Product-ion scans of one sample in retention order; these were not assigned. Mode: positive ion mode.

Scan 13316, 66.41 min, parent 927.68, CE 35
778.157 ... 33
797.045 ... 24
808.093 ... 22
809.609 ... 26
810.547 ... 66
811.593 ... 28
814.593 ... 26
815.578 ... 22
818.639 ... 26
868.856 ... 30
874.152 ... 23
880.389 ... 84
899.291 ... 29
903.049 ... 93
904.260 ... 24
907.978 ... 35
908.841 ... 100
913.517 ... 40

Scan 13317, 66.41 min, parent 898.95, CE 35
739.279 ... 75
778.518 ... 40
790.350 ... 29
810.589 ... 100
811.571 ... 71
821.472 ... 31
831.137 ... 32
835.036 ... 37
849.027 ... 38
854.976 ... 24
869.281 ... 86
871.710 ... 39
874.847 ... 23
876.058 ... 59
880.534 ... 52
882.081 ... 48
882.958 ... 100
886.655 ... 39

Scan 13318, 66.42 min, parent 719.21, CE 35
406.029 ... 12
550.511 ... 11
673.148 ... 10
673.763 ... 10
675.775 ... 11
690.840 ... 9
692.638 ... 20
693.977 ... 7
695.905 ... 10
696.754 ... 10
701.795 ... 7
703.724 ... 7
704.392 ... 11
705.301 ... 22
707.443 ... 94
708.269 ... 9
709.244 ... 100
710.324 ... 8

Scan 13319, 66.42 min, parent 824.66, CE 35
405.887 ... 27
704.347 ... 23
759.892 ... 24
763.849 ... 21
778.725 ... 19
791.921 ... 47
794.585 ... 30
795.797 ... 23
799.423 ... 19
803.577 ... 17
804.544 ... 23
805.364 ... 16
806.574 ... 19
808.970 ... 36
810.573 ... 100
811.761 ... 74
812.692 ... 62
813.747 ... 17

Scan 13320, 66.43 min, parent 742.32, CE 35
405.834 ... 24
406.484 ... 21
612.123 ... 28
686.450 ... 19
692.929 ... 27
706.494 ... 37
708.465 ... 37
711.283 ... 24
713.034 ... 33
721.565 ... 23
723.949 ... 37
724.918 ... 36
727.021 ... 82
728.311 ... 73
730.032 ... 87
730.961 ... 71
731.662 ... 18
732.698 ... 100

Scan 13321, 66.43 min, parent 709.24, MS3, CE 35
250.249 ... 23
557.781 ... 8
583.501 ... 3
587.883 ... 40
588.505 ... 10
619.930 ... 23
666.972 ... 13
667.997 ... 12
672.995 ... 5
691.613 ... 100
694.177 ... 96

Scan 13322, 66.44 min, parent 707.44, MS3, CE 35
454.215 ... 33
509.559 ... 21
519.800 ... 35
522.411 ... 28
544.817 ... 31
550.645 ... 80
593.751 ... 50
617.381 ... 95
618.265 ... 35
625.236 ... 93
675.997 ... 73
681.108 ... 26
688.245 ... 73
690.218 ... 55
694.103 ... 100
696.229 ... 30
697.226 ... 34
700.137 ... 52

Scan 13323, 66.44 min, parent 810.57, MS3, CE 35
298.971 ... 26
474.096 ... 38
488.562 ... 11
516.448 ... 100
517.429 ... 34
526.565 ... 18
530.496 ... 21
551.345 ... 11
562.555 ... 49
581.080 ... 33
634.553 ... 20
651.791 ... 15
679.515 ... 25
680.273 ... 31
697.448 ... 60
698.635 ... 21
760.430 ... 79
792.488 ... 12

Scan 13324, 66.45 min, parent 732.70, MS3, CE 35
247.333 ... 4
326.331 ... 10
340.690 ... 4
341.470 ... 7
438.443 ... 5
552.533 ... 28
629.845 ... 62
666.055 ... 9
720.534 ... 44
722.534 ... 100
723.238 ... 7

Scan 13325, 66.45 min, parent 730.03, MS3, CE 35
374.759 ... 100
585.717 ... 91
663.268 ... 23
687.401 ... 29

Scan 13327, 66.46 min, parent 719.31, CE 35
406.045 ... 16
598.778 ... 10
638.777 ... 5
639.895 ... 7
653.134 ... 6
665.367 ... 8
668.242 ... 9
678.114 ... 6
679.260 ... 5
694.988 ... 35
700.484 ... 5
703.840 ... 14
705.981 ... 34
707.178 ... 100
707.779 ... 85
708.617 ... 5
709.508 ... 91
711.628 ... 6

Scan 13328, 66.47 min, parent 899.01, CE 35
647.430 ... 35
799.435 ... 44
805.512 ... 26
809.340 ... 33
810.606 ... 73
811.594 ... 45
834.916 ... 39
859.086 ... 28
862.359 ... 81
863.137 ... 27
865.036 ... 37
869.477 ... 51
871.164 ... 26
874.783 ... 43
878.469 ... 37
880.917 ... 89
883.041 ... 100
885.014 ... 31

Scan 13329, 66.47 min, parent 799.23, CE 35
406.138 ... 22
595.276 ... 17
637.516 ... 20
699.198 ... 27
713.911 ... 22
733.913 ... 33
755.345 ... 23
756.182 ... 14
760.601 ... 51
769.547 ... 51
771.563 ... 30
772.668 ... 28
779.093 ... 55
781.478 ... 100
783.631 ... 85
784.835 ... 40
786.931 ... 26
788.153 ... 15

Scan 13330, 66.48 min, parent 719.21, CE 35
587.842 ... 5
658.826 ... 5
674.443 ... 5
681.591 ... 6
682.909 ... 4
683.760 ... 5
684.580 ... 6
685.333 ... 6
691.852 ... 8
692.531 ... 11
694.491 ... 10
703.437 ... 5
704.477 ... 6
705.496 ... 13
706.443 ... 8
707.429 ... 100
708.739 ... 9
709.464 ... 54

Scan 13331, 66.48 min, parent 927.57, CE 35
810.652 ... 100
811.656 ... 35
818.731 ... 39
826.194 ... 50
847.981 ... 42
859.415 ... 54
880.215 ... 83
880.920 ... 66
890.251 ... 47
892.315 ... 38
892.926 ... 38
895.821 ... 33
899.865 ... 36
902.816 ... 42
903.455 ... 63
908.102 ... 59
909.060 ... 70
914.053 ... 33

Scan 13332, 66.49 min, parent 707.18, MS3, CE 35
284.137 ... 4
405.873 ... 13
447.987 ... 19
552.579 ... 14
591.880 ... 18
597.070 ... 7
627.853 ... 43
628.562 ... 41
656.604 ... 4
659.286 ... 24
664.980 ... 65
667.441 ... 6
675.127 ... 6
677.130 ... 3
689.101 ... 81
692.133 ... 40
696.387 ... 100
697.328 ... 38

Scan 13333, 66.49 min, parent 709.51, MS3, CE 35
343.243 ... 55
459.560 ... 8
526.163 ... 39
548.365 ... 38
550.196 ... 95
554.280 ... 27
569.197 ... 19
572.533 ... 13
582.795 ... 29
653.484 ... 11
667.640 ... 69
668.369 ... 13
683.502 ... 100

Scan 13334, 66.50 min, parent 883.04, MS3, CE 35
324.743 ... 47
523.512 ... 21
599.909 ... 84
755.784 ... 100
810.450 ... 53
840.760 ... 11
860.449 ... 81
878.199 ... 18

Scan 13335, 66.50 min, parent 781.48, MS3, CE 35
283.558 ... 100
318.169 ... 94

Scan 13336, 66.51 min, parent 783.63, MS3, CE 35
706.909 ... 60
756.249 ... 100

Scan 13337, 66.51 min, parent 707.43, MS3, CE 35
414.367 ... 15
522.159 ... 35
550.634 ... 21
552.561 ... 17
567.135 ... 30
586.074 ... 46
587.618 ... 15
629.399 ... 24
630.252 ... 22
655.824 ... 29
665.107 ... 38
667.300 ... 22
668.923 ... 11
673.405 ... 51
683.850 ... 59
684.475 ... 13
691.870 ... 60
694.595 ... 100

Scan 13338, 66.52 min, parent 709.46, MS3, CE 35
277.335 ... 3
513.399 ... 30
519.262 ... 10
598.733 ... 42
617.540 ... 37
619.966 ... 44
624.260 ... 16
656.161 ... 67
668.083 ... 5
675.966 ... 79
692.060 ... 100
693.807 ... 16
696.540 ... 10
698.456 ... 17
699.131 ... 25

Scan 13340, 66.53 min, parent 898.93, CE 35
810.569 ... 100
811.602 ... 21
820.994 ... 17
830.769 ... 29
835.103 ... 26
843.031 ... 15
845.517 ... 19
861.910 ... 18
864.621 ... 44
869.178 ... 27
873.107 ... 15
874.684 ... 22
876.458 ... 19
878.728 ... 18
881.034 ... 44
882.375 ... 36
883.128 ... 30
887.282 ... 27

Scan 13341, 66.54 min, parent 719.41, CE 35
405.980 ... 5
550.497 ... 7
665.356 ... 7
675.166 ... 5
684.470 ... 5
686.417 ... 7
692.935 ... 6
694.688 ... 15
696.303 ... 16
697.344 ... 11
702.390 ... 5
703.959 ... 14
704.934 ... 11
705.684 ... 8
707.419 ... 100
708.313 ... 26
709.248 ... 73
710.175 ... 12

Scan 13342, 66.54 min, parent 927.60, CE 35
735.211 ... 42
810.555 ... 100
811.571 ... 31
818.954 ... 37
835.055 ... 35
860.299 ... 49
863.494 ... 42
880.195 ... 88
880.967 ... 41
881.796 ... 27
882.829 ... 40
890.913 ... 30
899.224 ... 81
903.045 ... 45
908.470 ... 83
910.115 ... 30
913.173 ... 35
914.020 ... 98

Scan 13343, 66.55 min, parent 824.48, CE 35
405.781 ... 13
689.153 ... 13
702.122 ... 16
713.682 ... 19
745.678 ... 13
760.926 ... 21
769.474 ... 23
775.643 ... 15
778.321 ... 21
792.083 ... 18
800.763 ... 14
805.438 ... 23
807.987 ... 42
809.255 ... 15
810.512 ... 100
811.771 ... 58
813.117 ... 25
814.483 ... 16

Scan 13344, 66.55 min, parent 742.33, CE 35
405.995 ... 83
583.904 ... 59
587.838 ... 32
612.164 ... 46
644.365 ... 35
683.036 ... 43
685.019 ... 37
690.879 ... 31
704.475 ... 90
708.724 ... 57
711.258 ... 97
712.831 ... 57
719.042 ... 32
724.928 ... 33
727.228 ... 82
728.876 ... 30
730.988 ... 36
733.079 ... 100

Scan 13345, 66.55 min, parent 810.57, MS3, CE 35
261.049 ... 19
349.782 ... 33
402.353 ... 15
434.450 ... 16
488.481 ... 82
500.445 ... 17
516.429 ... 100
606.340 ... 20
637.958 ... 20
651.580 ... 53
663.742 ... 28
679.463 ... 28
695.691 ... 15
697.455 ... 89
751.714 ... 18
792.587 ... 51
793.588 ... 100
794.623 ... 26

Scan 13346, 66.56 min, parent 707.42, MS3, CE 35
284.175 ... 21
321.122 ... 17
526.463 ... 10
621.609 ... 69
626.539 ... 100
631.309 ... 12
652.947 ... 32
669.765 ... 20

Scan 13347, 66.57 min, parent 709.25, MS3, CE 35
510.209 ... 41
559.365 ... 8
588.729 ... 26
595.847 ... 12
596.769 ... 22
627.764 ... 44
634.536 ... 51
640.674 ... 10
658.674 ... 17
675.894 ... 28
680.497 ... 24
683.613 ... 100
694.203 ... 24
698.467 ... 29
699.596 ... 45

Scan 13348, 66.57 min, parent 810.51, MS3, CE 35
261.030 ... 16
434.477 ... 19
474.301 ... 15
516.321 ... 42
537.452 ... 30
550.558 ... 37
663.447 ... 19
680.533 ... 43
682.649 ... 60
697.382 ... 100
724.841 ... 25
732.580 ... 31

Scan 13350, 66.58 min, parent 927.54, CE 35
770.655 ... 26
777.992 ... 54
793.381 ... 25
810.598 ... 70
814.557 ... 31
818.495 ... 43
849.289 ... 39
869.713 ... 47
876.259 ... 48
880.165 ... 47
881.090 ... 24
881.733 ... 42
890.566 ... 100
895.750 ... 37
903.163 ... 71
913.667 ... 32
914.447 ... 35
917.467 ... 26

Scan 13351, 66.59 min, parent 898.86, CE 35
406.041 ... 28
788.297 ... 34
794.189 ... 38
810.594 ... 100
811.702 ... 50
835.378 ... 88
855.911 ... 28
861.040 ... 32
862.070 ... 51
862.916 ... 36
870.286 ... 36
874.341 ... 34
878.821 ... 54
880.460 ... 58
881.286 ... 35
882.588 ... 44
883.285 ... 69
887.178 ... 31

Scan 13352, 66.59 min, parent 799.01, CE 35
634.621 ... 24
662.791 ... 28
667.584 ... 24
694.983 ... 23
701.787 ... 22
702.395 ... 27
709.776 ... 37
713.745 ... 67
756.595 ... 30
760.061 ... 34
766.861 ... 53
768.924 ... 28
769.796 ... 27
774.775 ... 45
778.096 ... 49
781.485 ... 100
784.894 ... 37
788.189 ... 71

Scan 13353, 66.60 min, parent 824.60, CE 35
406.013 ... 24
606.057 ... 12
668.626 ... 10
693.789 ... 10
758.358 ... 11
759.568 ... 27
766.496 ... 12
771.736 ... 10
778.060 ... 16
779.231 ... 14
790.457 ... 11
802.602 ... 10
805.194 ... 18
806.598 ... 14
807.978 ... 16
809.131 ... 20
810.545 ... 100
811.563 ... 57

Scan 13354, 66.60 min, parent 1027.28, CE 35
810.443 ... 28
835.391 ... 35
860.211 ... 11
920.115 ... 25
923.771 ... 19
960.454 ... 16
962.801 ... 18
971.377 ... 19
983.762 ... 11
986.911 ... 24
992.954 ... 28
1000.848 ... 17
1001.924 ... 49
1002.869 ... 12
1006.314 ... 24
1007.102 ... 19
1008.672 ... 100
1011.796 ... 13

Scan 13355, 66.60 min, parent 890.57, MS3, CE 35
818.142 ... 100
833.763 ... 50

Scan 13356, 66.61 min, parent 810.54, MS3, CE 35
489.625 ... 9
516.383 ... 36
532.635 ... 8
550.466 ... 15
560.589 ... 25
608.521 ... 12
617.705 ... 20
634.287 ... 40
651.632 ... 14
679.456 ... 11
694.851 ... 12
697.610 ... 100
759.793 ... 11
778.829 ... 15
790.988 ... 23
792.821 ... 14
793.637 ... 12
799.226 ... 14

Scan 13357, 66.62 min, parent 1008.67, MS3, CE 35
775.578 ... 16
778.689 ... 14
874.495 ... 9
943.829 ... 100
965.458 ... 55
968.805 ... 97
990.987 ... 8

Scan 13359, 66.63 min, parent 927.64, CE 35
777.840 ... 29
810.471 ... 74
818.672 ... 28
836.989 ... 24
848.015 ... 20
860.320 ... 23
880.356 ... 50
881.631 ... 52
882.519 ... 21
890.228 ... 37
892.716 ... 39
898.984 ... 36
902.920 ... 100
906.580 ... 22
908.729 ... 88
909.480 ... 27
912.695 ... 23
913.934 ... 42

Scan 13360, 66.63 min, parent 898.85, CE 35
733.668 ... 14
745.439 ... 16
746.220 ... 13
804.991 ... 19
810.658 ... 100
811.552 ... 36
830.372 ... 17
834.617 ... 17
835.738 ... 17
848.825 ... 27
864.552 ... 44
871.701 ... 13
874.464 ... 47
878.757 ... 17
880.913 ... 33
882.806 ... 18
887.396 ... 14
889.346 ... 14

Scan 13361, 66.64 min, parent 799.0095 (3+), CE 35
788.541 ... 16
830.090 ... 14
857.868 ... 12
879.817 ... 13
882.865 ... 58
892.600 ... 13
893.353 ... 36
911.511 ... 39
1799.244 ... 14
1943.656 ... 17
1968.545 ... 13
1969.383 ... 16
1970.045 ... 100
1979.088 ... 13
1982.365 ... 20
1984.752 ... 73
1987.456 ... 19
1994.052 ... 75

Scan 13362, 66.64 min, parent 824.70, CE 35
406.218 ... 28
713.501 ... 17
755.812 ... 30
760.545 ... 19
763.559 ... 23
776.352 ... 22
785.928 ... 27
793.745 ... 43
794.767 ... 25
797.563 ... 40
799.448 ... 54
804.354 ... 20
805.300 ... 45
809.915 ... 53
810.555 ... 100
811.445 ... 59
812.426 ... 51
813.602 ... 38

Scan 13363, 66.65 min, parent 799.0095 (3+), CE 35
781.299 ... 20
785.096 ... 25
787.333 ... 19
860.317 ... 25
870.380 ... 21
878.525 ... 19
883.024 ... 33
890.546 ... 19
893.004 ... 32
909.208 ... 26
911.744 ... 60
1885.105 ... 30
1909.557 ... 19
1941.754 ... 28
1952.074 ... 18
1983.274 ... 21
1993.135 ... 19
1995.388 ... 100

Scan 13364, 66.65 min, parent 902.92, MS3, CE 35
340.491 ... 28
466.514 ... 9
510.335 ... 28
658.234 ... 24
835.963 ... 24
848.204 ... 62
850.249 ... 12
859.742 ... 94
861.568 ... 43
868.500 ... 100

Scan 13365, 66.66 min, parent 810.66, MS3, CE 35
233.058 ... 24
239.167 ... 21
295.118 ... 24
352.338 ... 41
417.545 ... 19
473.531 ... 20
500.418 ... 17
516.418 ... 90
517.373 ... 22
544.547 ... 24
610.161 ... 53
652.086 ... 32
673.523 ... 23
679.343 ... 97
698.729 ... 20
748.363 ... 30
768.557 ... 39
793.584 ... 100

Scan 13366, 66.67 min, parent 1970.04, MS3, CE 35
1860.135 ... 100
1875.442 ... 17
1895.884 ... 14
1914.721 ... 12
1923.099 ... 8
1926.698 ... 16
1932.443 ... 19
1939.780 ... 10
1943.037 ... 16
1947.059 ... 21
1949.764 ... 33
1955.950 ... 89
1957.101 ... 39
1959.830 ... 67
1960.795 ... 98
1963.507 ... 66
1964.717 ... 31
1965.951 ... 70

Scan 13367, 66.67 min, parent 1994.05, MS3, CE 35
1863.550 ... 30
1904.150 ... 37
1920.708 ... 32
1927.492 ... 28
1939.366 ... 83
1946.234 ... 55
1951.379 ... 39
1958.105 ... 100
1958.894 ... 29
1963.972 ... 26
1968.170 ... 39
1970.724 ... 25
1972.232 ... 57
1973.958 ... 56
1980.620 ... 23
1982.154 ... 26
1985.353 ... 22
1989.854 ... 46

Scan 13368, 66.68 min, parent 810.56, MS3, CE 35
261.179 ... 49
275.362 ... 32
285.281 ... 20
474.527 ... 52
499.227 ... 90
499.951 ... 38
619.333 ... 28
635.642 ... 27
638.603 ... 22
651.881 ... 20
663.488 ... 40
679.368 ... 69
687.557 ... 20
694.214 ... 22
696.618 ... 28
697.491 ... 55
765.377 ... 34
793.141 ... 100

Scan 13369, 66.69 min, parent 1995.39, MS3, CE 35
1841.649 ... 9
1868.885 ... 14
1875.042 ... 18
1895.910 ... 6
1927.071 ... 10
1929.051 ... 9
1950.721 ... 11
1963.956 ... 92
1965.614 ... 8
1967.671 ... 9
1976.853 ... 100
1980.347 ... 14
1983.309 ... 10
1986.107 ... 25
1986.877 ... 21
1989.279 ... 67
1991.227 ... 16
1992.505 ... 7

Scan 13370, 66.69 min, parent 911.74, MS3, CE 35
339.329 ... 23
518.908 ... 13
588.736 ... 28
649.889 ... 16
667.506 ... 14
678.512 ... 11
701.248 ... 65
743.394 ... 20
778.570 ... 27
806.884 ... 91
835.127 ... 18
835.995 ... 53
840.682 ... 100
841.371 ... 17
862.919 ... 50
871.659 ... 44
885.684 ... 61
893.025 ... 60

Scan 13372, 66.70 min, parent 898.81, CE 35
739.268 ... 19
769.561 ... 16
779.998 ... 19
810.604 ... 100
811.601 ... 40
830.591 ... 22
831.642 ... 20
835.590 ... 33
843.245 ... 23
849.042 ... 19
861.173 ... 22
863.714 ... 26
864.619 ... 50
869.547 ... 40
874.720 ... 28
876.958 ... 18
881.026 ... 77
883.011 ... 37

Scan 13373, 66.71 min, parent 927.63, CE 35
789.926 ... 22
810.548 ... 80
811.630 ... 36
818.926 ... 32
856.642 ... 17
857.496 ... 20
859.576 ... 20
860.393 ... 22
869.805 ... 21
880.572 ... 100
882.061 ... 36
882.875 ... 21
890.534 ... 36
892.426 ... 33
903.299 ... 53
908.581 ... 78
914.079 ... 29
915.228 ... 23

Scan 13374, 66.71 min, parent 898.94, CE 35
739.056 ... 23
759.966 ... 25
803.053 ... 22
805.326 ... 26
810.567 ... 100
811.537 ... 39
814.468 ... 23
821.113 ... 23
830.808 ... 36
835.367 ... 49
842.822 ... 25
861.836 ... 25
863.574 ... 22
864.708 ... 53
869.071 ... 26
874.753 ... 22
881.287 ... 51
882.803 ... 34

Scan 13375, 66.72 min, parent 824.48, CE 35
550.503 ... 13
667.564 ... 19
668.325 ... 10
755.492 ... 9
777.614 ... 9
779.561 ... 8
784.832 ... 8
788.232 ... 8
795.287 ... 10
799.441 ... 14
800.475 ... 15
801.290 ... 9
805.517 ... 15
808.893 ... 31
810.502 ... 100
811.625 ... 47
812.406 ... 24
813.789 ... 16

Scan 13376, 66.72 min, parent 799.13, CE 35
405.959 ... 87
667.470 ... 53
682.715 ... 87
713.671 ... 52
722.020 ... 49
734.528 ... 67
739.410 ... 41
752.816 ... 50
762.819 ... 65
763.928 ... 85
767.029 ... 50
769.195 ... 63
774.535 ... 79
779.107 ... 95
780.001 ... 60
783.405 ... 100
785.104 ... 81
787.884 ... 95

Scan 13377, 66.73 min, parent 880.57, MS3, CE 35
635.105 ... 62
651.177 ... 24
731.504 ... 61
829.100 ... 40
835.032 ... 100

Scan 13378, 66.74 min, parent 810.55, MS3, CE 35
275.253 ... 63
419.379 ... 19
476.647 ... 19
482.502 ... 22
488.263 ... 22
516.626 ... 16
533.171 ... 25
652.465 ... 23
663.452 ... 100
679.266 ... 22
680.502 ... 16
697.534 ... 57
698.602 ... 27
713.652 ... 27
748.241 ... 57

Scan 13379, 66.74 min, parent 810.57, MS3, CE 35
257.250 ... 7
260.872 ... 9
385.478 ... 8
474.500 ... 28
516.431 ... 100
634.848 ... 10
651.962 ... 35
662.286 ... 7
679.081 ... 27
680.730 ... 7
697.550 ... 52
698.311 ... 32
723.716 ... 22
764.674 ... 10
792.643 ... 30
793.509 ... 24
794.559 ... 12
797.985 ... 17

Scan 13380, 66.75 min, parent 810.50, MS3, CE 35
261.189 ... 10
335.358 ... 6
436.372 ... 9
482.317 ... 5
499.504 ... 11
516.417 ... 48
523.390 ... 4
531.466 ... 19
568.517 ... 12
625.485 ... 12
637.579 ... 11
651.533 ... 7
679.395 ... 39
690.094 ... 5
697.548 ... 66
793.524 ... 100
797.592 ... 5
798.572 ... 15

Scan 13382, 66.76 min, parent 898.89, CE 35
810.521 ... 100
812.651 ... 24
815.104 ... 22
821.357 ... 21
835.304 ... 20
837.398 ... 33
840.219 ... 30
843.807 ... 27
857.952 ... 23
858.961 ... 28
862.012 ... 49
865.029 ... 61
869.385 ... 39
879.189 ... 39
881.174 ... 58
881.929 ... 28
882.929 ... 90
884.032 ... 63

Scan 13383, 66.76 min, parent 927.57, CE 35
810.075 ... 43
810.682 ... 68
811.556 ... 34
814.604 ... 33
818.696 ... 40
826.390 ... 78
845.083 ... 25
880.203 ... 100
881.325 ... 52
890.507 ... 22
895.616 ... 27
899.027 ... 33
902.873 ... 90
908.486 ... 35
909.477 ... 62
911.334 ... 34
912.831 ... 24
913.823 ... 60

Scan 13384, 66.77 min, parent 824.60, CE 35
405.968 ... 19
550.487 ... 12
667.414 ... 18
739.501 ... 14
778.009 ... 18
791.522 ... 32
794.574 ... 16
795.365 ... 18
797.424 ... 16
799.477 ... 21
800.349 ... 13
803.305 ... 19
805.408 ... 16
809.996 ... 37
810.640 ... 100
811.532 ... 43
812.415 ... 41
814.192 ... 18

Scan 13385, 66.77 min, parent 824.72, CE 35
405.865 ... 24
600.351 ... 17
711.170 ... 16
739.460 ... 24
745.390 ... 16
758.454 ... 19
774.663 ... 18
776.334 ... 19
792.955 ... 42
795.088 ... 29
799.145 ... 20
803.461 ... 28
804.796 ... 46
805.585 ... 20
808.019 ... 19
810.477 ... 94
811.632 ... 100
812.495 ... 32

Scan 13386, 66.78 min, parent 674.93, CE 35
405.858 ... 88
550.533 ... 44
584.022 ... 43
605.771 ... 31
636.395 ... 25
642.143 ... 27
644.244 ... 42
645.354 ... 32
646.742 ... 34
648.069 ... 70
652.858 ... 26
654.355 ... 38
656.937 ... 53
658.799 ... 100
659.674 ... 24
661.286 ... 76
664.751 ... 84
666.373 ... 33

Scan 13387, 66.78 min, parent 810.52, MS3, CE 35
319.606 ... 14
377.313 ... 39
481.577 ... 25
516.449 ... 100
517.483 ... 25
535.288 ... 20
611.482 ... 37
618.449 ... 23
652.634 ... 26
662.325 ... 32
663.027 ... 28
679.535 ... 24
697.530 ... 91
698.567 ... 45
776.591 ... 40
792.701 ... 51
793.709 ... 43
794.732 ... 38

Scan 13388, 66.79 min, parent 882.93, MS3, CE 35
816.127 ... 100

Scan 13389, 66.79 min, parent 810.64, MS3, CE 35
360.213 ... 25
402.420 ... 24
474.494 ... 61
516.296 ... 84
517.425 ... 24
563.518 ... 20
619.448 ... 40
637.467 ... 22
651.503 ... 29
662.375 ... 24
663.252 ... 18
680.563 ... 30
697.695 ... 60
704.821 ... 28
773.990 ... 73
776.137 ... 19
792.849 ... 100
793.624 ... 26

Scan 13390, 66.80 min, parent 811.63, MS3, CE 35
335.203 ... 18
463.202 ... 13
489.381 ... 94
499.538 ... 17
516.488 ... 22
517.433 ... 10
627.464 ... 27
635.135 ... 18
637.660 ... 11
677.341 ... 49
680.461 ... 48
681.093 ... 28
692.218 ... 46
697.587 ... 34
714.050 ... 18
720.231 ... 90
749.795 ... 16
754.746 ... 100

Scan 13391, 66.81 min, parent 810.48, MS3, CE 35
291.199 ... 20
343.588 ... 10
447.582 ... 100
488.266 ... 13
498.447 ... 24
499.461 ... 56
501.350 ... 17
516.479 ... 66
534.818 ... 26
635.119 ... 36
641.817 ... 34
651.385 ... 29
677.826 ... 61
697.606 ... 46
706.201 ... 77
790.618 ... 40
793.744 ... 34

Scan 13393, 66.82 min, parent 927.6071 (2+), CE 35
810.508 ... 20
818.741 ... 12
880.124 ... 21
880.951 ... 18
892.388 ... 19
903.133 ... 24
908.581 ... 26
909.496 ... 11
914.026 ... 17
964.134 ... 12
987.896 ... 12
994.558 ... 14
995.643 ... 23
1008.915 ... 30
1017.510 ... 17
1027.310 ... 100
1173.253 ... 15
1184.607 ... 12

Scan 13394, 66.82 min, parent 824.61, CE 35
667.466 ... 27
707.364 ... 14
745.476 ... 17
755.342 ... 14
777.937 ... 25
779.196 ... 16
783.617 ... 14
793.075 ... 26
794.427 ... 23
795.190 ... 37
797.539 ... 14
803.273 ... 20
805.509 ... 17
808.872 ... 30
809.982 ... 29
810.590 ... 100
811.586 ... 92
812.445 ... 39

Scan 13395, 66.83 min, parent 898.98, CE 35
670.054 ... 33
701.388 ... 42
791.854 ... 41
810.027 ... 64
810.662 ... 100
811.396 ... 60
831.113 ... 56
846.790 ... 32
861.839 ... 65
862.897 ... 37
864.236 ... 46
865.200 ... 73
867.265 ... 32
869.946 ... 32
870.685 ... 38
879.480 ... 30
881.307 ... 98
882.895 ... 55

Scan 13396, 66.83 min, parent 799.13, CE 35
406.005 ... 40
668.571 ... 36
701.564 ... 91
745.282 ... 54
746.350 ... 96
747.369 ... 39
761.703 ... 60
766.997 ... 55
768.077 ... 38
771.062 ... 39
773.538 ... 65
774.840 ... 100
777.992 ... 63
779.589 ... 57
781.713 ... 83
782.940 ... 85
784.779 ... 47
788.945 ... 81

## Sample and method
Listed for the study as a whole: food metagenome, blank sample
Mass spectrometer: LTQ-FT (Thermo Fisher Scientific)
Sample: organism: food metagenome; food: Cheese (Parmesan)
Title: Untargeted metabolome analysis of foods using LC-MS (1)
